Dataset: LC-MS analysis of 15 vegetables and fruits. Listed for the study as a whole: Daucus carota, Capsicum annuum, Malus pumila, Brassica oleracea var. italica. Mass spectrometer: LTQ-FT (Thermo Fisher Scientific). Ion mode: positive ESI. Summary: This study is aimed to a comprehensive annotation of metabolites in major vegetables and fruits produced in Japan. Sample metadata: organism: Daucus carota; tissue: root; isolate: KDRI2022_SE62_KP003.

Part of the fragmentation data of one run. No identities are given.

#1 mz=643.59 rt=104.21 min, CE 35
m/z 209.37   109 / 335.34   325 / 336.45   286 / 353.06   88 / 411.29   118 / 447.32   152 / 495.38   154 / 506.55   88 / 515.38   107 / 525.33   99 / 526.98   131 / 529.56   188 / 562.39   109 / 576.25   191 / 583.58   351 / 585.39   513 / 594.25   304 / 597.60   214 / 599.50   208 / 607.38   242 / 612.46   117 / 625.44   999.

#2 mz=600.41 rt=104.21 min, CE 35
m/z 236.92   142 / 286.22   119 / 298.32   122 / 311.21   130 / 321.35   124 / 325.16   152 / 352.36   278 / 490.57   172 / 501.38   172 / 507.34   144 / 508.46   270 / 519.65   127 / 520.48   131 / 542.45   138 / 550.52   153 / 551.29   231 / 564.53   378 / 568.23   209 / 569.16   203 / 581.51   191 / 582.42   999 / 583.11   377.

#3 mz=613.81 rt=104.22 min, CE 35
m/z 194.92   175 / 219.08   196 / 270.12   191 / 277.21   244 / 335.09   227 / 351.15   306 / 357.07   157 / 358.22   248 / 405.25   181 / 432.88   166 / 509.38   163 / 524.00   191 / 528.23   156 / 529.84   175 / 550.49   255 / 555.25   183 / 559.40   171 / 564.41   222 / 572.24   332 / 577.37   412 / 595.46   999 / 596.22   565.

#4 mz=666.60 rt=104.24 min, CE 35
m/z 251.20   157 / 277.03   321 / 309.45   231 / 387.35   239 / 401.17   146 / 407.18   220 / 459.62   168 / 461.13   250 / 491.16   385 / 493.39   165 / 535.21   227 / 549.16   271 / 603.28   250 / 606.52   158 / 607.46   145 / 609.15   174 / 613.92   194 / 621.45   416 / 622.20   257 / 633.19   157 / 649.59   999 / 650.52   170.

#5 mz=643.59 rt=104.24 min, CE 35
m/z 335.38   981 / 336.43   439 / 341.51   276 / 350.22   166 / 370.84   161 / 415.30   162 / 425.22   151 / 431.27   181 / 514.47   148 / 526.37   165 / 541.49   179 / 558.35   157 / 569.27   284 / 571.58   171 / 580.56   156 / 583.24   265 / 585.44   816 / 593.74   151 / 597.55   216 / 608.13   161 / 625.50   999 / 626.35   309.

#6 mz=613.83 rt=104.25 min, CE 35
m/z 253.22   141 / 267.35   135 / 307.41   147 / 321.23   190 / 335.30   172 / 356.11   327 / 357.08   405 / 357.96   421 / 413.22   160 / 454.54   130 / 483.13   142 / 531.44   157 / 532.38   186 / 550.38   362 / 555.31   166 / 564.56   306 / 567.34   152 / 568.28   146 / 577.62   220 / 578.26   305 / 595.55   999 / 596.47   400.

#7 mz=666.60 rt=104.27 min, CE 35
m/z 224.99   163 / 311.12   125 / 357.33   178 / 403.41   145 / 495.18   231 / 535.39   194 / 549.28   143 / 551.02   138 / 579.28   197 / 586.52   186 / 593.29   386 / 601.08   148 / 604.31   386 / 607.06   191 / 609.49   302 / 618.64   507 / 622.20   225 / 632.63   156 / 635.59   163 / 636.45   165 / 649.39   999 / 650.34   381.

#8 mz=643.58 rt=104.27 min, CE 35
m/z 206.99   124 / 270.24   175 / 283.27   105 / 335.42   653 / 336.56   139 / 371.74   172 / 442.72   109 / 453.45   187 / 476.66   157 / 481.16   107 / 526.21   131 / 555.27   207 / 565.22   149 / 569.40   176 / 583.49   181 / 584.36   115 / 585.50   552 / 597.43   210 / 607.66   137 / 612.42   184 / 625.47   999 / 626.50   556.

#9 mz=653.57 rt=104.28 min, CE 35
m/z 200.97   210 / 204.99   313 / 215.05   254 / 229.05   282 / 333.21   242 / 341.26   221 / 355.11   297 / 356.35   227 / 383.40   947 / 384.33   491 / 389.07   217 / 390.37   255 / 401.22   307 / 406.75   216 / 580.30   184 / 587.42   385 / 591.10   251 / 604.95   453 / 605.57   320 / 623.30   327 / 636.47   999 / 637.34   303.

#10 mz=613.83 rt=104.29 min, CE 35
m/z 287.10   163 / 307.22   277 / 309.26   175 / 349.26   203 / 356.21   188 / 357.42   470 / 358.20   492 / 373.65   181 / 441.23   464 / 511.25   268 / 525.39   265 / 532.44   207 / 546.51   263 / 550.43   177 / 553.32   236 / 555.29   261 / 564.44   239 / 567.34   223 / 568.43   250 / 582.24   318 / 595.47   999 / 596.47   458.

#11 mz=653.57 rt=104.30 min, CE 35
m/z 186.88   113 / 201.08   332 / 215.11   137 / 218.97   166 / 229.14   145 / 233.11   104 / 327.24   153 / 333.13   151 / 351.26   110 / 355.16   186 / 369.11   150 / 383.38   999 / 389.29   399 / 401.07   480 / 406.67   153 / 579.30   160 / 590.11   109 / 593.33   113 / 603.37   227 / 604.49   127 / 635.44   947 / 636.44   120.

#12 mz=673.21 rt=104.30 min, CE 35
m/z 329.10   93 / 455.31   42 / 459.36   90 / 477.44   49 / 524.60   47 / 529.38   33 / 543.38   35 / 573.37   42 / 585.39   59 / 588.56   32 / 591.46   38 / 597.54   35 / 605.26   57 / 610.98   53 / 613.56   45 / 614.46   61 / 615.61   87 / 636.74   55 / 638.44   40 / 654.54   183 / 655.29   999 / 656.43   155.

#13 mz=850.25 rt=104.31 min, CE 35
m/z 266.26   248 / 341.50   220 / 354.26   224 / 447.46   300 / 473.34   315 / 506.57   197 / 544.69   251 / 557.30   213 / 605.48   183 / 619.57   251 / 643.67   192 / 649.56   233 / 707.39   172 / 735.84   174 / 751.59   414 / 755.30   213 / 761.36   280 / 792.20   183 / 793.59   244 / 801.72   999 / 832.74   368 / 833.38   472.

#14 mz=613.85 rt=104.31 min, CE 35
m/z 281.90   223 / 355.07   189 / 355.93   224 / 357.08   639 / 358.26   396 / 365.19   168 / 370.29   211 / 441.22   134 / 454.55   145 / 501.25   150 / 525.29   227 / 532.36   359 / 539.48   189 / 546.32   232 / 549.57   129 / 564.46   315 / 567.24   140 / 568.28   150 / 578.07   189 / 581.55   357 / 595.45   999 / 596.54   309.

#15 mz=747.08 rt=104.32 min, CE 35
m/z 309.30   175 / 391.46   169 / 449.63   204 / 494.13   163 / 503.61   164 / 511.29   229 / 527.46   199 / 541.40   145 / 585.62   183 / 633.48   175 / 637.46   145 / 658.34   227 / 671.64   246 / 679.64   193 / 685.58   203 / 686.42   294 / 687.52   574 / 689.49   273 / 700.27   215 / 711.09   176 / 728.38   693 / 729.40   999.

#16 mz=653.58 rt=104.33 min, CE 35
m/z 200.99   155 / 219.07   139 / 229.04   116 / 311.35   111 / 327.09   113 / 355.24   157 / 371.39   132 / 383.29   999 / 389.35   238 / 401.06   319 / 406.30   138 / 407.01   138 / 481.37   114 / 579.32   167 / 586.40   154 / 593.37   167 / 603.36   209 / 604.34   168 / 622.62   116 / 634.96   391 / 635.76   394 / 636.58   169.

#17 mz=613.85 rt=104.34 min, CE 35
m/z 178.96   223 / 207.28   160 / 282.75   201 / 331.35   161 / 356.13   248 / 357.26   349 / 358.21   302 / 359.24   249 / 483.22   180 / 507.24   144 / 511.41   161 / 532.42   175 / 536.38   146 / 539.26   183 / 543.20   159 / 554.05   148 / 564.13   401 / 572.23   246 / 577.33   166 / 583.12   193 / 595.41   999 / 596.48   503.

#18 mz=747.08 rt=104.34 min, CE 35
m/z 309.39   239 / 401.37   183 / 449.45   206 / 456.11   175 / 486.73   199 / 547.54   381 / 560.29   225 / 607.49   173 / 609.20   174 / 630.43   307 / 643.29   163 / 664.92   220 / 673.67   286 / 686.49   255 / 687.39   180 / 688.55   167 / 693.40   215 / 697.29   177 / 710.76   192 / 728.35   817 / 728.95   570 / 729.55   999.

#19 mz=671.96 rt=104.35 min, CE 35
m/z 284.65   246 / 311.19   207 / 334.00   268 / 409.18   223 / 430.47   221 / 449.21   306 / 475.43   275 / 523.20   332 / 581.02   209 / 583.00   263 / 585.55   202 / 590.57   240 / 604.31   232 / 611.58   549 / 613.85   528 / 622.01   329 / 625.27   256 / 626.34   269 / 635.90   590 / 653.37   903 / 654.16   299 / 655.32   999.

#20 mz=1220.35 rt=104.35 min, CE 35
m/z 526.52   80 / 623.42   231 / 634.57   181 / 695.82   116 / 726.27   134 / 753.04   180 / 762.27   276 / 812.09   87 / 819.46   130 / 866.02   135 / 880.08   185 / 895.64   999 / 907.21   103 / 909.65   233 / 919.73   154 / 949.58   338 / 1102.60   132 / 1127.18   138 / 1130.81   93 / 1149.85   95 / 1161.26   84 / 1186.50   101.

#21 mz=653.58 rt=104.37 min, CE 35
m/z 201.03   304 / 204.97   169 / 233.02   157 / 271.29   117 / 313.34   175 / 341.27   236 / 350.90   163 / 355.24   301 / 383.33   999 / 389.11   217 / 401.44   333 / 406.87   205 / 425.56   130 / 523.27   110 / 586.38   167 / 590.34   183 / 603.01   179 / 607.59   149 / 609.56   122 / 619.28   156 / 622.21   118 / 635.51   947.

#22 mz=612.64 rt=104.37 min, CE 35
m/z 267.02   131 / 271.07   164 / 281.17   203 / 283.23   291 / 339.33   147 / 355.11   605 / 356.06   354 / 357.20   913 / 393.29   157 / 487.27   116 / 527.57   169 / 531.14   308 / 545.40   381 / 549.08   441 / 563.14   433 / 563.79   237 / 566.22   145 / 567.19   309 / 576.23   121 / 577.33   276 / 594.55   999 / 595.39   467.

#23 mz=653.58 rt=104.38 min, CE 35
m/z 200.97   203 / 215.07   169 / 219.07   157 / 233.04   173 / 281.01   171 / 333.27   168 / 341.42   141 / 355.10   140 / 356.43   124 / 371.22   129 / 383.19   999 / 384.24   371 / 389.23   162 / 401.32   309 / 406.92   147 / 573.47   174 / 587.47   245 / 591.27   256 / 597.67   135 / 605.35   220 / 635.54   240 / 636.44   507.

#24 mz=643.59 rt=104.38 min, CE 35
m/z 209.03   238 / 281.26   179 / 284.97   200 / 297.64   199 / 321.66   215 / 327.30   240 / 336.89   214 / 357.16   182 / 367.17   182 / 525.02   247 / 526.96   223 / 529.54   204 / 549.33   213 / 569.95   189 / 577.31   539 / 581.08   619 / 586.57   689 / 595.32   441 / 599.43   339 / 608.95   199 / 626.37   999 / 627.31   860.

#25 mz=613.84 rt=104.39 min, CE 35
m/z 307.53   281 / 325.33   199 / 357.01   196 / 357.98   122 / 365.26   165 / 409.23   145 / 469.14   123 / 479.39   118 / 493.06   262 / 516.89   274 / 539.35   133 / 546.53   211 / 550.12   407 / 553.25   124 / 555.49   157 / 564.50   173 / 568.62   132 / 577.22   173 / 578.38   132 / 581.57   116 / 595.54   999 / 596.42   445.

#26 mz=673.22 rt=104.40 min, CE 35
m/z 221.05   44 / 265.14   61 / 329.01   106 / 459.22   98 / 477.23   44 / 567.06   48 / 585.70   63 / 591.86   37 / 605.35   101 / 608.73   43 / 609.41   93 / 611.08   47 / 612.07   75 / 613.69   46 / 615.00   39 / 622.38   47 / 623.39   46 / 637.03   57 / 641.19   88 / 654.66   441 / 655.34   999 / 656.34   189.

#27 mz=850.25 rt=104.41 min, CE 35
m/z 242.69   140 / 308.78   147 / 315.04   150 / 364.17   175 / 447.40   145 / 487.35   228 / 492.44   154 / 636.22   205 / 704.25   143 / 723.70   168 / 728.33   154 / 761.11   166 / 771.52   178 / 775.53   161 / 786.66   198 / 787.94   192 / 789.65   273 / 791.28   215 / 800.79   467 / 819.33   372 / 822.09   176 / 831.51   999.

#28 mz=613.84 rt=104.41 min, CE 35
m/z 235.02   170 / 250.98   142 / 267.51   207 / 301.17   138 / 306.84   141 / 307.52   214 / 355.30   173 / 355.93   265 / 357.17   531 / 358.23   458 / 359.32   149 / 369.27   145 / 508.70   156 / 546.45   139 / 549.70   157 / 555.42   141 / 564.23   390 / 572.06   160 / 577.78   237 / 582.37   196 / 595.42   999 / 596.68   303.

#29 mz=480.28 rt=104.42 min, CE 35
m/z 177.07   63 / 239.02   999 / 265.29   73 / 274.46   62 / 283.26   98 / 286.81   64 / 368.50   91 / 379.26   84 / 383.02   70 / 391.35   75 / 393.40   75 / 398.90   73 / 416.86   113 / 424.30   74 / 431.18   178 / 435.21   247 / 444.28   99 / 445.17   141 / 448.80   241 / 461.53   454 / 462.39   831 / 463.08   156.

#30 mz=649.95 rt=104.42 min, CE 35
m/z 357.12   103 / 368.18   109 / 443.16   114 / 451.25   98 / 461.58   115 / 477.39   116 / 519.04   106 / 531.26   145 / 537.26   113 / 575.45   151 / 582.89   118 / 586.14   106 / 589.49   247 / 591.73   177 / 592.81   205 / 593.46   595 / 603.44   100 / 613.48   217 / 614.43   151 / 615.29   120 / 631.41   999 / 632.50   759.

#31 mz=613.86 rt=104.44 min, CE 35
m/z 267.01   344 / 295.15   229 / 307.40   207 / 313.17   192 / 345.16   169 / 355.29   622 / 356.10   169 / 357.16   254 / 358.05   180 / 367.27   212 / 441.25   263 / 465.47   305 / 478.24   218 / 527.04   183 / 539.23   224 / 553.18   246 / 555.83   168 / 564.39   999 / 578.53   183 / 582.36   232 / 595.42   840 / 596.28   475.

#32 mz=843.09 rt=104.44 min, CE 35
m/z 381.49   221 / 385.47   241 / 464.21   300 / 473.48   338 / 521.31   285 / 535.73   243 / 539.57   242 / 552.94   363 / 569.57   264 / 642.68   330 / 658.92   341 / 681.73   274 / 706.65   205 / 768.27   292 / 779.49   336 / 780.60   520 / 781.69   424 / 783.09   999 / 785.70   268 / 797.35   270 / 824.45   782 / 825.26   304.

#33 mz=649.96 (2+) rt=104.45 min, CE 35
m/z 283.22   87 / 319.29   83 / 355.23   133 / 405.29   85 / 443.20   95 / 491.35   87 / 499.22   88 / 517.53   150 / 533.30   164 / 537.33   190 / 564.77   126 / 575.10   103 / 589.44   328 / 590.74   145 / 591.65   111 / 593.39   585 / 605.19   180 / 613.54   151 / 615.12   157 / 618.26   105 / 631.42   999 / 632.47   663.

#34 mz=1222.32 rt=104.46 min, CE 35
m/z 495.68   174 / 504.37   238 / 542.52   202 / 577.36   321 / 623.44   175 / 665.73   211 / 709.52   233 / 750.17   304 / 787.30   202 / 895.47   413 / 904.70   287 / 905.37   299 / 947.94   190 / 949.58   999 / 981.67   187 / 990.98   166 / 1071.20   174 / 1090.01   375 / 1091.39   381 / 1133.37   218 / 1177.74   177 / 1221.99   360.

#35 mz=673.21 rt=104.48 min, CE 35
m/z 317.21   49 / 329.11   91 / 353.10   62 / 372.58   48 / 439.13   97 / 445.31   49 / 458.82   57 / 459.42   48 / 541.26   48 / 543.16   47 / 585.44   88 / 593.40   53 / 605.39   61 / 609.39   114 / 613.05   51 / 613.86   49 / 615.50   123 / 622.92   76 / 626.64   86 / 654.19   187 / 655.29   999 / 656.40   159.

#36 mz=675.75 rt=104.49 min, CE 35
m/z 248.00   140 / 254.99   122 / 292.90   109 / 369.17   109 / 468.91   104 / 501.45   93 / 518.63   84 / 531.49   119 / 545.51   101 / 551.81   149 / 601.18   91 / 608.27   95 / 612.40   135 / 615.36   163 / 617.42   285 / 622.19   86 / 626.05   88 / 629.82   190 / 639.76   263 / 657.48   999 / 658.56   326 / 659.33   85.

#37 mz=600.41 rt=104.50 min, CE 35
m/z 240.96   82 / 258.93   84 / 352.24   227 / 378.62   118 / 417.20   167 / 439.48   83 / 467.81   83 / 479.30   213 / 480.33   104 / 488.72   82 / 508.46   504 / 519.64   119 / 520.33   182 / 537.45   115 / 539.47   100 / 546.44   112 / 550.78   120 / 565.01   84 / 567.95   89 / 581.48   189 / 582.35   999 / 583.36   303.

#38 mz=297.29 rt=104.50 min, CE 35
m/z 132.90   68 / 135.09   74 / 141.97   86 / 145.01   145 / 165.15   137 / 193.06   70 / 200.55   156 / 208.96   82 / 220.10   81 / 223.17   160 / 227.16   85 / 236.33   82 / 237.31   123 / 239.13   286 / 243.61   57 / 253.27   102 / 254.85   145 / 261.08   307 / 269.02   109 / 279.03   999 / 280.21   156 / 281.07   58.

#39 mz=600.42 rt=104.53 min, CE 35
m/z 220.91   212 / 237.15   154 / 248.30   170 / 299.18   181 / 303.28   127 / 313.40   131 / 342.92   130 / 352.29   397 / 365.36   211 / 374.31   161 / 377.28   187 / 388.17   170 / 391.26   116 / 425.55   124 / 506.93   181 / 508.18   492 / 519.18   159 / 520.30   326 / 537.03   116 / 551.33   343 / 582.48   999 / 583.34   189.

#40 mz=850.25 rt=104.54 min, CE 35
m/z 407.23   308 / 414.65   259 / 432.96   330 / 600.25   500 / 690.05   245 / 701.97   309 / 719.50   348 / 724.51   411 / 727.07   278 / 743.56   274 / 762.57   268 / 769.73   335 / 787.48   999 / 788.85   586 / 790.67   281 / 793.24   495 / 797.17   239 / 801.44   805 / 814.57   437 / 816.41   306 / 832.36   389 / 833.73   894.

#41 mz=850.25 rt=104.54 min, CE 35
m/z 265.20   168 / 303.31   194 / 324.11   162 / 374.87   183 / 381.30   196 / 397.01   266 / 549.67   346 / 578.36   245 / 589.53   313 / 611.30   234 / 635.86   352 / 645.75   164 / 677.38   235 / 723.62   210 / 732.59   187 / 745.80   365 / 775.74   344 / 781.67   358 / 789.39   247 / 801.60   169 / 813.98   999 / 831.60   673.

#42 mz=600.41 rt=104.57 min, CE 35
m/z 207.15   68 / 207.97   84 / 222.09   77 / 237.09   157 / 273.13   69 / 281.22   71 / 299.34   82 / 352.19   385 / 391.22   107 / 441.06   79 / 459.76   67 / 507.37   133 / 508.42   357 / 520.35   212 / 526.32   93 / 551.18   210 / 564.11   186 / 565.03   167 / 569.05   72 / 582.21   999 / 583.64   131 / 585.38   149.

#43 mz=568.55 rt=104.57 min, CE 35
m/z 313.30   27 / 330.25   85 / 519.12   91 / 537.29   29 / 550.59   999 / 551.57   185.

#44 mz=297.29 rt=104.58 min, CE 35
m/z 134.99   51 / 164.23   48 / 164.94   57 / 180.89   40 / 184.92   40 / 207.17   64 / 213.38   36 / 223.17   102 / 238.39   37 / 239.16   61 / 251.18   74 / 252.91   80 / 254.13   39 / 255.02   92 / 261.00   146 / 265.35   50 / 268.97   65 / 279.22   999 / 280.30   44 / 281.25   69 / 282.13   37 / 297.38   119.

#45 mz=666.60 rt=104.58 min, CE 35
m/z 283.35   161 / 311.39   120 / 355.07   99 / 370.99   122 / 407.18   98 / 420.36   126 / 445.12   139 / 463.16   123 / 563.63   150 / 569.24   132 / 587.40   251 / 601.35   236 / 605.34   205 / 610.11   96 / 618.79   222 / 619.53   614 / 622.76   322 / 623.57   189 / 633.31   199 / 637.18   159 / 650.55   999 / 651.31   106.

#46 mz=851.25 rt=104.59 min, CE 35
m/z 294.94   407 / 329.49   458 / 429.77   573 / 430.53   478 / 449.59   395 / 485.47   418 / 585.21   356 / 619.49   698 / 631.57   366 / 657.66   474 / 659.68   368 / 681.12   829 / 693.62   563 / 697.05   412 / 726.26   516 / 762.41   387 / 763.80   476 / 783.66   388 / 784.73   679 / 790.82   427 / 805.60   405 / 833.82   999.

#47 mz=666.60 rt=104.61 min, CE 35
m/z 193.13   177 / 283.60   188 / 311.33   176 / 321.30   156 / 357.28   153 / 435.18   249 / 519.54   242 / 538.87   158 / 541.22   170 / 551.28   154 / 563.49   151 / 579.43   169 / 604.25   206 / 607.36   242 / 618.51   371 / 632.09   183 / 635.35   250 / 636.38   158 / 649.47   999 / 650.66   362 / 651.45   163 / 666.88   164.

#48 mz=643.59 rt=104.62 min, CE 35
m/z 203.16   112 / 293.26   127 / 335.41   572 / 336.45   288 / 351.37   119 / 353.03   136 / 355.08   231 / 356.13   107 / 399.21   125 / 438.66   109 / 497.11   115 / 511.15   120 / 555.61   142 / 580.53   186 / 583.32   251 / 584.33   107 / 585.57   612 / 597.40   172 / 599.38   277 / 625.60   999 / 626.54   367 / 643.73   140.

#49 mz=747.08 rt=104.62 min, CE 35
m/z 315.18   134 / 389.40   135 / 441.17   126 / 518.49   135 / 638.17   138 / 658.98   324 / 660.82   158 / 665.35   269 / 671.90   158 / 679.37   128 / 682.56   176 / 687.57   175 / 688.54   180 / 689.48   273 / 692.55   118 / 693.29   234 / 701.54   127 / 703.10   221 / 710.64   393 / 711.61   246 / 728.57   999 / 729.58   257.

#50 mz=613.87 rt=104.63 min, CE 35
m/z 268.82   131 / 307.27   267 / 351.33   170 / 355.27   201 / 356.11   137 / 357.13   146 / 358.02   200 / 359.09   162 / 364.14   197 / 465.19   124 / 483.35   221 / 503.26   124 / 520.92   139 / 523.38   270 / 546.26   299 / 553.26   298 / 564.26   504 / 568.63   122 / 578.36   261 / 581.61   243 / 595.39   999 / 596.27   439.

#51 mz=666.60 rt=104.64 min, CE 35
m/z 283.29   240 / 309.55   179 / 311.20   220 / 339.32   138 / 443.91   147 / 478.10   122 / 565.43   132 / 581.46   118 / 585.40   252 / 592.63   185 / 599.52   196 / 603.42   394 / 609.03   278 / 610.30   205 / 617.42   999 / 620.34   261 / 621.14   174 / 622.18   132 / 631.34   274 / 635.28   821 / 648.46   783 / 649.41   275.

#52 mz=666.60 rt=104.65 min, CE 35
m/z 311.21   312 / 377.33   146 / 393.26   149 / 477.32   162 / 479.38   186 / 491.05   223 / 536.39   160 / 546.99   157 / 551.44   202 / 554.01   230 / 567.71   271 / 579.29   207 / 586.23   209 / 593.38   186 / 600.48   188 / 604.28   254 / 607.52   232 / 618.19   193 / 621.56   185 / 636.17   240 / 649.51   999 / 650.40   312.

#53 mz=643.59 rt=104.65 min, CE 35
m/z 295.10   263 / 308.41   146 / 309.31   115 / 313.05   212 / 335.40   999 / 336.34   204 / 356.16   158 / 421.36   139 / 444.49   117 / 445.87   122 / 497.33   184 / 555.19   252 / 569.08   120 / 576.29   218 / 583.50   189 / 585.63   417 / 593.90   230 / 599.52   279 / 607.30   168 / 609.37   122 / 625.57   840 / 626.54   308.

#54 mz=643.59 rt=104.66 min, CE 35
m/z 309.20   285 / 327.04   303 / 335.76   645 / 347.12   268 / 371.34   280 / 383.47   353 / 419.64   267 / 447.37   355 / 475.38   273 / 491.10   336 / 493.44   330 / 531.44   326 / 562.87   272 / 570.12   268 / 585.74   558 / 586.59   892 / 594.99   489 / 608.37   416 / 609.28   430 / 612.63   399 / 626.58   999 / 627.46   985.

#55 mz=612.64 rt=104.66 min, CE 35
m/z 267.11   162 / 283.06   149 / 294.19   155 / 296.59   176 / 299.17   201 / 343.21   158 / 355.12   438 / 356.02   326 / 357.04   999 / 407.26   157 / 433.20   184 / 480.11   215 / 537.17   149 / 545.15   685 / 549.28   536 / 563.25   973 / 566.59   297 / 567.40   366 / 577.29   249 / 580.82   334 / 594.45   594 / 595.49   920.

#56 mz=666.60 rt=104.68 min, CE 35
m/z 283.40   231 / 311.30   504 / 316.74   220 / 405.36   309 / 439.25   467 / 461.00   190 / 510.87   189 / 537.20   480 / 565.23   195 / 590.17   224 / 593.15   443 / 601.30   505 / 604.51   718 / 605.47   281 / 606.82   248 / 607.65   391 / 618.44   999 / 621.49   202 / 631.59   213 / 635.39   338 / 648.98   828 / 649.60   654.

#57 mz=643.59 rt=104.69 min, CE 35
m/z 276.75   200 / 308.87   238 / 321.46   163 / 335.37   999 / 336.29   295 / 347.24   138 / 354.73   148 / 371.11   174 / 372.12   194 / 475.41   143 / 511.25   197 / 569.04   134 / 576.54   131 / 585.47   490 / 594.19   326 / 597.58   208 / 599.62   206 / 607.65   132 / 609.27   158 / 611.48   218 / 625.42   798 / 626.41   275.

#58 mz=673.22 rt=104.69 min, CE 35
m/z 275.24   122 / 329.16   120 / 365.44   108 / 400.75   102 / 431.34   100 / 551.17   103 / 571.15   109 / 582.40   112 / 599.31   173 / 605.23   198 / 607.28   146 / 608.86   158 / 611.01   220 / 613.88   165 / 614.85   182 / 615.71   378 / 623.23   457 / 637.67   132 / 641.03   224 / 654.66   710 / 655.42   999 / 656.47   138.

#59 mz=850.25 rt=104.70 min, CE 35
m/z 457.54   269 / 473.43   450 / 491.21   253 / 547.16   299 / 573.46   369 / 574.72   233 / 607.73   524 / 636.19   372 / 663.17   241 / 700.80   259 / 721.25   289 / 738.75   227 / 751.60   291 / 763.17   795 / 779.45   285 / 784.33   616 / 788.55   401 / 790.57   258 / 791.57   694 / 802.24   375 / 833.49   999 / 834.50   726.

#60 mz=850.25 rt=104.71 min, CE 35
m/z 517.55   419 / 587.27   467 / 595.49   536 / 603.58   411 / 605.65   837 / 637.11   687 / 645.00   406 / 657.49   481 / 663.63   415 / 714.55   458 / 748.63   401 / 749.24   397 / 752.36   687 / 756.70   375 / 784.23   700 / 788.47   999 / 791.46   654 / 792.49   523 / 801.31   398 / 802.31   545 / 833.31   919 / 834.53   468.

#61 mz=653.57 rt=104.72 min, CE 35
m/z 215.09   168 / 218.96   135 / 233.19   171 / 355.12   256 / 369.19   215 / 371.28   152 / 383.34   999 / 389.28   286 / 405.45   155 / 465.17   209 / 537.28   131 / 593.50   207 / 595.68   119 / 603.33   224 / 604.53   336 / 607.40   182 / 608.48   131 / 621.36   150 / 622.32   132 / 634.98   235 / 635.65   866 / 636.45   119.

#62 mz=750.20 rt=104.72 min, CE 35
m/z 265.06   179 / 385.20   274 / 455.09   174 / 478.16   257 / 599.51   260 / 603.33   177 / 606.41   173 / 607.31   177 / 650.65   185 / 662.81   320 / 663.88   168 / 665.20   212 / 682.54   200 / 689.39   398 / 703.55   166 / 704.45   208 / 713.76   172 / 714.40   177 / 717.34   280 / 718.50   320 / 731.51   999 / 732.55   683.

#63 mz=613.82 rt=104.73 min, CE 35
m/z 307.20   243 / 351.24   134 / 353.00   130 / 355.98   170 / 357.02   179 / 384.96   134 / 390.43   143 / 451.31   164 / 532.53   139 / 546.15   333 / 549.57   131 / 550.61   184 / 555.37   161 / 562.04   127 / 563.92   130 / 567.61   277 / 568.60   168 / 572.32   156 / 577.33   135 / 578.28   137 / 595.42   999 / 596.33   259.
